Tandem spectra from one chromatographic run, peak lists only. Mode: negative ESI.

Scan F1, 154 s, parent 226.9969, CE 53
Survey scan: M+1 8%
* 54.0098 (43)
* 71.0140 (100)
* 80.9657 (53)
* 96.9617 (53)
* 112.9895 (75)
* 138.0937 (46)
* 151.0310 (53)
* 187.1409 (48)

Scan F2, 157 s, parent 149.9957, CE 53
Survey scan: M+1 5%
* 91.9924 (25)
* 97.1253 (21)
* 106.0060 (39)
* 119.1508 (25)
* 149.9958 (100)

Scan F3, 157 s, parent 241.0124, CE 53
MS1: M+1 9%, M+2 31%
* 59.0140 (44)
* 71.0144 (61)
* 91.9918 (56)
* 96.8561 (39)
* 112.9895 (88)
* 143.0001 (100)

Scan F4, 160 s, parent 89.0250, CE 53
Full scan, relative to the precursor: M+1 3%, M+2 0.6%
* 71.0141 (3)
* 72.9024 (1)
* 87.0092 (2)
* 89.0251 (100)

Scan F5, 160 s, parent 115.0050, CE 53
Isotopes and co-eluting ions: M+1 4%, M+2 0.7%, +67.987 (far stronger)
* 54.1563 (15)
* 55.5998 (15)
* 58.9754 (20)
* 62.6228 (20)
* 71.0140 (100)
* 79.7255 (22)
* 86.7688 (18)
* 104.6229 (20)

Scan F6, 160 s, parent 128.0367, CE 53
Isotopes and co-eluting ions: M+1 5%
* 56.1409 (4)
* 91.9896 (7)
* 113.7269 (4)
* 119.5599 (3)
* 128.0369 (100)

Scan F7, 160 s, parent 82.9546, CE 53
* 64.9229 (1)
* 66.9593 (16)
* 82.9547 (100)

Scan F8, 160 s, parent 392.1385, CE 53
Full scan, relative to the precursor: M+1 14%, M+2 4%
* 57.0686 (2)
* 64.9708 (2)
* 79.9578 (100)
* 80.9656 (4)
* 91.9932 (4)
* 106.9825 (3)
* 124.0088 (51)
* 265.8854 (2)
* 275.0092 (2)
* 291.3147 (2)
* 348.1500 (8)
* 358.8061 (2)
* 392.1422 (3)

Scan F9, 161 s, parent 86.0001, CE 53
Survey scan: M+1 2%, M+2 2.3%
* 66.3013 (5)
* 69.9131 (6)
* 72.5926 (6)
* 86.0001 (100)

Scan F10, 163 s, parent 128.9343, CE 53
* 84.9437 (100)
* 91.9869 (24)
* 91.9927 (61)

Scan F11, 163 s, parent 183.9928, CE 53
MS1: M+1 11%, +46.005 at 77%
* 68.9958 (100)
* 69.9992 (43)
* 91.9931 (21)
* 112.9880 (7)
* 113.9903 (19)
* 131.1243 (6)

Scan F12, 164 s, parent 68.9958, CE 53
* 54.4575 (90)
* 54.9437 (100)
* 57.2969 (96)

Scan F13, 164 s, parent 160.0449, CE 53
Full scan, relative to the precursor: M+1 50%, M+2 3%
* 54.3573 (21)
* 54.3763 (24)
* 54.5737 (28)
* 58.5676 (21)
* 63.3572 (27)
* 65.3156 (29)
* 71.2670 (23)
* 91.9933 (100)
* 115.8151 (33)
* 120.2076 (26)

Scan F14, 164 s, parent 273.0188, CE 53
* 68.9959 (29)
* 79.9580 (10)
* 89.0251 (7)
* 91.9928 (16)
* 96.9610 (14)
* 106.0439 (7)
* 112.9878 (7)
* 133.0308 (60)
* 134.0387 (100)
* 135.8853 (4)
* 137.0251 (9)
* 149.0624 (21)
* 178.0282 (50)
* 193.0517 (47)
* 252.2563 (5)

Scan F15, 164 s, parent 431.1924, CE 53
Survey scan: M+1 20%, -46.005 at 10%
* 59.0138 (26)
* 64.9105 (25)
* 91.9899 (100)
* 142.1007 (35)
* 237.1541 (38)
* 241.8620 (33)
* 255.1615 (31)
* 325.8744 (32)
* 431.1919 (56)

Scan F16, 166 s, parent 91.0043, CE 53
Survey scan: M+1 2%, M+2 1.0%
* 58.7143 (79)
* 69.2286 (95)
* 85.4664 (100)

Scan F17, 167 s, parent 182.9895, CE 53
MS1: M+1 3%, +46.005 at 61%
* 68.9959 (100)
* 112.9872 (25)

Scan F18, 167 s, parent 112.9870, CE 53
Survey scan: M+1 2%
* 68.9958 (100)
* 91.9898 (3)
* 112.9874 (3)

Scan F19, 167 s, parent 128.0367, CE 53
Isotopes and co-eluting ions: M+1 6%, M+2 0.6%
* 84.9437 (61)
* 88.0187 (21)
* 89.6155 (21)
* 90.6027 (22)
* 91.3470 (20)
* 91.9917 (100)
* 107.4833 (19)
* 120.3789 (21)

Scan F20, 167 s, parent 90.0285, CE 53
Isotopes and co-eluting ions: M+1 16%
* 57.6852 (14)
* 58.4751 (16)
* 67.0316 (15)
* 72.9200 (15)
* 90.0284 (100)

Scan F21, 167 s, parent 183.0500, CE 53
* 68.9958 (100)
* 112.9871 (29)

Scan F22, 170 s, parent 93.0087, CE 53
* 64.0067 (30)
* 65.0146 (64)
* 65.9987 (33)
* 93.0104 (100)

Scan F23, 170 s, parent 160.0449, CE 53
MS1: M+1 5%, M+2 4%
* 62.6210 (67)
* 80.3206 (75)
* 81.3300 (73)
* 91.9916 (95)
* 97.7783 (77)
* 109.0653 (100)

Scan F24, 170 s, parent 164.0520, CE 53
* 52.1688 (70)
* 52.5645 (66)
* 56.4205 (61)
* 59.3666 (61)
* 79.5832 (73)
* 91.9895 (100)
* 104.5002 (73)
* 128.0369 (90)
* 143.1358 (82)

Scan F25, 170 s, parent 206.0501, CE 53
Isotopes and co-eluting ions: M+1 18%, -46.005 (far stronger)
* 76.9916 (33)
* 91.9905 (60)
* 153.1240 (34)
* 160.0449 (100)

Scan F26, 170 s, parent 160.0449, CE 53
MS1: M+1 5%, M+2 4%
* 91.9929 (100)
* 100.1212 (35)
* 113.0157 (28)
* 124.9289 (28)

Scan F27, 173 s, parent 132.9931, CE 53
* 64.7003 (8)
* 68.9959 (100)
* 82.4734 (8)
* 112.9869 (15)

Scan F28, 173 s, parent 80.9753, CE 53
* 51.1087 (83)
* 75.4181 (100)

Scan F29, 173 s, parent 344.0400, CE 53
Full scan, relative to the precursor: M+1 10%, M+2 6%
* 68.9959 (100)
* 112.9871 (19)
* 160.0454 (20)
* 340.6827 (11)

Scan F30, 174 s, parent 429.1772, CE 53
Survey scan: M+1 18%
* 59.0137 (39)
* 69.9697 (34)
* 71.0142 (32)
* 91.9922 (100)

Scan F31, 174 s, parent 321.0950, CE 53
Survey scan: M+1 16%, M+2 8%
* 51.9452 (31)
* 63.8846 (35)
* 79.9580 (100)
* 91.9917 (60)
* 103.0907 (37)
* 110.9252 (33)
* 143.1079 (41)

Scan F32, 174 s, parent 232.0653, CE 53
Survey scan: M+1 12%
* 51.0451 (10)
* 57.6329 (10)
* 59.7072 (12)
* 73.7149 (11)
* 75.2090 (10)
* 79.9578 (100)
* 80.9658 (21)
* 126.6763 (13)

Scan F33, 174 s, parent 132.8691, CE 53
* 66.0491 (11)
* 68.9958 (100)
* 112.9877 (20)
* 132.8689 (36)

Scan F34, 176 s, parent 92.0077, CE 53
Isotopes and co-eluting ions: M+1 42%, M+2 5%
* 51.8699 (79)
* 63.2926 (100)

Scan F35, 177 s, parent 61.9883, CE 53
* 61.9883 (100)

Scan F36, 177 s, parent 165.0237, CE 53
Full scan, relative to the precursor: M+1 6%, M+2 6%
* 53.9999 (12)
* 70.9984 (14)
* 75.0618 (16)
* 77.9639 (18)
* 79.9578 (27)
* 80.9657 (100)
* 91.9918 (25)
* 101.8532 (18)
* 128.8457 (15)

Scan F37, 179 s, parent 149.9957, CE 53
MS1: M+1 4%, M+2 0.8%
* 66.9278 (22)
* 85.9275 (22)
* 91.9899 (100)
* 106.0057 (26)
* 149.9959 (85)

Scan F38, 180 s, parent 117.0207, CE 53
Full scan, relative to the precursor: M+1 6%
* 73.0297 (100)
* 85.9041 (3)
* 91.9919 (6)
* 99.0100 (7)
* 117.0209 (22)

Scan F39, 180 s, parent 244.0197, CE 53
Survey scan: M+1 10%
* 82.0265 (6)
* 118.0314 (55)
* 119.0523 (9)
* 120.0474 (13)
* 125.0073 (6)
* 132.0470 (16)
* 134.0625 (13)
* 147.0339 (57)
* 148.0689 (6)
* 160.0419 (23)
* 162.0575 (100)
* 170.7878 (6)
* 206.0472 (31)

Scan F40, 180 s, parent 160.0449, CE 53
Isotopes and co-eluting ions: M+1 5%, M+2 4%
* 60.0224 (18)
* 60.9505 (20)
* 91.9910 (100)
* 118.0317 (30)
* 132.0478 (34)

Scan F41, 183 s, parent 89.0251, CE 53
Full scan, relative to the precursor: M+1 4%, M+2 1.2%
* 71.0142 (2)
* 87.0092 (2)
* 89.0251 (100)

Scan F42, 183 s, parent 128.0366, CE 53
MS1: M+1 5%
* 74.8816 (11)
* 76.0217 (14)
* 79.0922 (9)
* 91.9909 (32)
* 128.0369 (100)

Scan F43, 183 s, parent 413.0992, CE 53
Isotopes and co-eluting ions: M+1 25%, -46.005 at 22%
* 91.9915 (60)
* 118.0315 (74)
* 120.0468 (20)
* 131.0395 (11)
* 132.0468 (29)
* 134.0627 (11)
* 147.0340 (58)
* 160.0420 (29)
* 162.0573 (100)
* 197.1556 (8)
* 206.0470 (26)
* 219.0564 (9)
* 355.9231 (9)
* 389.1389 (9)

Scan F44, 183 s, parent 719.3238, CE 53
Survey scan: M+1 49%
* 51.9395 (1)
* 56.9212 (3)
* 79.9579 (100)
* 80.9657 (14)
* 81.0310 (1)
* 91.0149 (1)
* 93.9742 (2)
* 106.9823 (8)
* 124.0087 (5)
* 156.8434 (1)
* 512.2692 (71)

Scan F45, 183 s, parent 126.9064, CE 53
* 78.0806 (2)
* 82.9465 (9)
* 91.9873 (6)
* 91.9936 (11)
* 126.9063 (100)

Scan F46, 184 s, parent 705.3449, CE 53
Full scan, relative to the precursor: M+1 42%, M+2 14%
* 79.9578 (100)
* 80.9657 (13)
* 92.0593 (3)
* 102.9082 (3)
* 106.9821 (14)
* 115.8678 (3)
* 154.0400 (3)
* 189.2329 (3)
* 224.1429 (4)
* 498.2906 (73)

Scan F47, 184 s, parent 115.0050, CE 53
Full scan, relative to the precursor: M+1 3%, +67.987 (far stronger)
* 50.9731 (38)
* 53.3816 (34)
* 54.8145 (32)
* 59.4410 (36)
* 64.4175 (35)
* 64.9147 (35)
* 91.9923 (100)

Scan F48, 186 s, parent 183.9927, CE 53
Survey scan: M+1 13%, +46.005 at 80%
* 51.0566 (5)
* 68.9958 (100)
* 69.9993 (51)
* 91.9897 (5)
* 113.9903 (19)
* 115.8370 (5)

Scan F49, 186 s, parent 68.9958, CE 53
* 59.2789 (100)

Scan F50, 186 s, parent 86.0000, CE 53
* 52.3118 (9)
* 86.0002 (100)

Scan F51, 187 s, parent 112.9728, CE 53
* 68.9958 (100)
* 81.9537 (9)
* 81.9621 (1)
* 91.9930 (2)
* 97.9494 (2)
* 112.9735 (10)

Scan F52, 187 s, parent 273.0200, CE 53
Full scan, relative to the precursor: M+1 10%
* 50.9210 (15)
* 55.8948 (19)
* 56.0667 (16)
* 60.0834 (16)
* 65.8952 (18)
* 68.9958 (100)
* 71.9027 (21)
* 91.9922 (58)
* 112.9865 (28)
* 142.8582 (25)
* 150.0612 (19)
* 178.7819 (20)

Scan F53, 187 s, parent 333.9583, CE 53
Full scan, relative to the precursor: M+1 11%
* 74.9412 (5)
* 77.0644 (6)
* 91.9918 (8)
* 126.9065 (100)
* 156.1426 (6)
* 330.4012 (7)

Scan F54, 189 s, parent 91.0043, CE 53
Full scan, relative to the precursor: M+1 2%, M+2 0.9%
* 55.5056 (100)
* 80.1851 (98)

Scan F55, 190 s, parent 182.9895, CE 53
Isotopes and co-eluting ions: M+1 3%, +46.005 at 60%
* 68.9959 (100)
* 112.9871 (27)

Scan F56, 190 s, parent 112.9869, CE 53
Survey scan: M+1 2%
* 68.9959 (100)
* 81.9537 (15)
* 81.9620 (2)
* 82.9616 (1)
* 91.9910 (1)
* 97.9492 (3)
* 112.9872 (3)

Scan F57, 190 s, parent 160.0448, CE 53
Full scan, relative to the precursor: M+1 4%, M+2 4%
* 73.8311 (23)
* 91.9877 (47)
* 91.9930 (100)
* 94.1008 (28)
* 98.4667 (27)
* 131.4687 (26)
* 137.3994 (28)

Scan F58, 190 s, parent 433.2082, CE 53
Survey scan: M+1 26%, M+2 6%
* 66.0196 (36)
* 84.8851 (41)
* 91.9883 (44)
* 112.0056 (43)
* 115.9314 (39)
* 177.0232 (46)
* 433.2070 (100)

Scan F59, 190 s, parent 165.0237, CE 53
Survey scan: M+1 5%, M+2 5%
* 68.9928 (31)
* 68.9962 (100)
* 82.9695 (30)
* 91.9926 (32)
* 120.9864 (30)

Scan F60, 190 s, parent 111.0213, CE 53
* 79.9578 (100)
* 80.9656 (6)
* 95.9532 (20)

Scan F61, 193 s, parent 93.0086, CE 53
* 65.0147 (91)
* 65.9988 (47)
* 66.9549 (27)
* 86.0937 (31)
* 93.0106 (100)

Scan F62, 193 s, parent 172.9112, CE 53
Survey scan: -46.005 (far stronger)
* 67.7160 (13)
* 68.7776 (16)
* 70.4853 (17)
* 91.2019 (18)
* 91.9887 (53)
* 91.9949 (29)
* 126.9063 (100)

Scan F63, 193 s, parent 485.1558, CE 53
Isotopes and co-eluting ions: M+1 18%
* 79.9578 (100)
* 80.9655 (8)
* 95.9532 (23)
* 96.9610 (47)
* 100.9773 (7)
* 110.9771 (93)
* 140.0225 (7)
* 406.4138 (7)

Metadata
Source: Mus musculus
Mass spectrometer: Thermo Q Exactive Orbitrap
Material: duodenum intestinal content
Time: 4 h after injection
Treatment: vehicle (saline)
Run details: sample source: Intestinal content; chromatography: HILIC; Merck SeQuant ZIC-HILIC (150 x 2.1 mm, 5 µm); treatment group: Vehicle
Title: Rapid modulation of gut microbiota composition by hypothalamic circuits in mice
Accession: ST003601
